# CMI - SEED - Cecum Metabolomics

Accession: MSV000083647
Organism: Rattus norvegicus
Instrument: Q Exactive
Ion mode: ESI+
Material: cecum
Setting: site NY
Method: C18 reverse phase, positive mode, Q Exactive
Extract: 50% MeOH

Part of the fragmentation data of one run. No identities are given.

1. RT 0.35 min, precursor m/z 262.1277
strong (>30%): 262.130 244.118 216.123 198.112 180.065 130.086 118.086 97.028 86.096 85.028 84.081 72.081
medium (5-30%): 244.080 234.133 226.070 216.089 216.032 196.096 162.055 150.091 148.060 136.076 131.057 130.050 129.102 128.070 127.039 127.021 114.091 112.076 102.091 102.055 101.059 87.031 84.044 81.034

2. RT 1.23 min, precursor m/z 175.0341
strong (>30%): 146.060
medium (5-30%): 175.034 147.063
weak (<5%): 151.938

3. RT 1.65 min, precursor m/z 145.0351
strong (>30%): 122.019
medium (5-30%): 121.966 97.007 84.960

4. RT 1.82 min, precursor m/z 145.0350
strong (>30%): 122.019
medium (5-30%): 121.966 97.008 84.960
weak (<5%): 104.009

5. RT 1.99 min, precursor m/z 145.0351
strong (>30%): 122.019
medium (5-30%): 121.966 97.007 84.960

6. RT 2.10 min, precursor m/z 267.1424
strong (>30%): 267.142 207.110 85.040 83.022

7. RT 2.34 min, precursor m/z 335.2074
strong (>30%): 335.207 289.202
medium (5-30%): 274.190 145.859 70.065

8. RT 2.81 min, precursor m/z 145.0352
strong (>30%): 122.019
medium (5-30%): 121.966 97.007 84.960
weak (<5%): 104.008 78.997 62.929

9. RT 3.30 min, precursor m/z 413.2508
strong (>30%): 413.250
medium (5-30%): 385.455 373.237 307.202 273.073 182.118 156.077 75.958
weak (<5%): 55.927

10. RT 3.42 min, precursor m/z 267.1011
strong (>30%): 267.099 249.090 221.096
medium (5-30%): 249.148 249.114 225.091 207.081 107.049
weak (<5%): 75.936

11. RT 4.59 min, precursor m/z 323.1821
strong (>30%): 323.182
weak (<5%): 102.284 99.181 83.496 60.831 53.543

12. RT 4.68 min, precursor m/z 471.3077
strong (>30%): 471.307 431.275
weak (<5%): 451.490 366.777 243.104 62.887 52.071

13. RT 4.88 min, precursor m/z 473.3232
strong (>30%): 473.322 427.237 409.226
medium (5-30%): 141.057 135.116 69.939

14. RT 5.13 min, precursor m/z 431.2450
strong (>30%): 431.245 413.268 413.233
medium (5-30%): 264.088 235.130 156.909 94.122 89.972 74.898

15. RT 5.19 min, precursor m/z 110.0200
strong (>30%): 87.004
medium (5-30%): 96.009 77.999 67.054
weak (<5%): 93.004

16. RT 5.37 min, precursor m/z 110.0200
strong (>30%): 87.004
medium (5-30%): 96.009 77.999 67.054
weak (<5%): 81.070 72.938

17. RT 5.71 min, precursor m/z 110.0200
strong (>30%): 87.004
medium (5-30%): 96.009 77.999 67.055
weak (<5%): 90.948 72.937

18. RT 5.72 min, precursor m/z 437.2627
strong (>30%): 437.262
weak (<5%): 299.859 297.999 103.884 78.062 74.939 55.052

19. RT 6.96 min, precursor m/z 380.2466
strong (>30%): 357.231 339.220 321.210
medium (5-30%): 350.217 340.220 219.997 188.035 105.084 95.912 85.119

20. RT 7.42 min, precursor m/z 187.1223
strong (>30%): 187.123
medium (5-30%): 122.964 88.021
weak (<5%): 184.840

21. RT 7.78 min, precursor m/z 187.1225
strong (>30%): 187.123
medium (5-30%): 122.965 88.022
weak (<5%): 95.130 60.913

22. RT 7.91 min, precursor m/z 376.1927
strong (>30%): 335.166
medium (5-30%): 336.170 333.150
weak (<5%): 331.137

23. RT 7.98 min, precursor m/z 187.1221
strong (>30%): 187.123
medium (5-30%): 122.964 88.022
weak (<5%): 145.980 83.086 68.010 64.042 60.894

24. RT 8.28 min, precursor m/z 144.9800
strong (>30%): 121.966
medium (5-30%): 103.955 62.929
weak (<5%): 144.982

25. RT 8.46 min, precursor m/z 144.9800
strong (>30%): 121.966
medium (5-30%): 103.955 62.929

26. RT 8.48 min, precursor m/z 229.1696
strong (>30%): 229.169
weak (<5%): 89.929

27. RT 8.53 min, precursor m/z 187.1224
strong (>30%): 187.123
medium (5-30%): 122.964 88.021
weak (<5%): 145.980 110.123 83.085 82.094

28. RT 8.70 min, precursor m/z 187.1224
strong (>30%): 187.122
medium (5-30%): 122.964 88.021

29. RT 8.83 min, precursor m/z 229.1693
strong (>30%): 229.169
weak (<5%): 148.087

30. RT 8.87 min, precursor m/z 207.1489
strong (>30%): 115.964
medium (5-30%): 207.149 184.001 165.991 149.059 148.112 133.974 116.971

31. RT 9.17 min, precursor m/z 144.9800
strong (>30%): 121.966
medium (5-30%): 103.955 62.929
weak (<5%): 144.982 120.965

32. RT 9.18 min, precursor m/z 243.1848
strong (>30%): 243.185
medium (5-30%): 184.888
weak (<5%): 176.091 75.105 68.040

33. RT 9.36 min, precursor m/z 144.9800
strong (>30%): 121.966
medium (5-30%): 103.955 62.929
weak (<5%): 144.982

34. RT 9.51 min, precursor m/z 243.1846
strong (>30%): 243.185
weak (<5%): 163.122 109.872 91.910

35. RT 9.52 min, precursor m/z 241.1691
strong (>30%): 241.169
weak (<5%): 74.077 54.048

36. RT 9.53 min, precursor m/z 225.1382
strong (>30%): 225.138
medium (5-30%): 164.196 161.969 104.898 91.054 79.907 69.070

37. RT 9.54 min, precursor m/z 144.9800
strong (>30%): 121.966
medium (5-30%): 103.955 62.929

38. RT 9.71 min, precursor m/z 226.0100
strong (>30%): 217.243 92.973 51.044

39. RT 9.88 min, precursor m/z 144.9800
strong (>30%): 121.966
medium (5-30%): 103.955 62.929
weak (<5%): 144.982

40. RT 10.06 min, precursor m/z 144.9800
strong (>30%): 121.966
medium (5-30%): 103.955 62.929
weak (<5%): 144.982
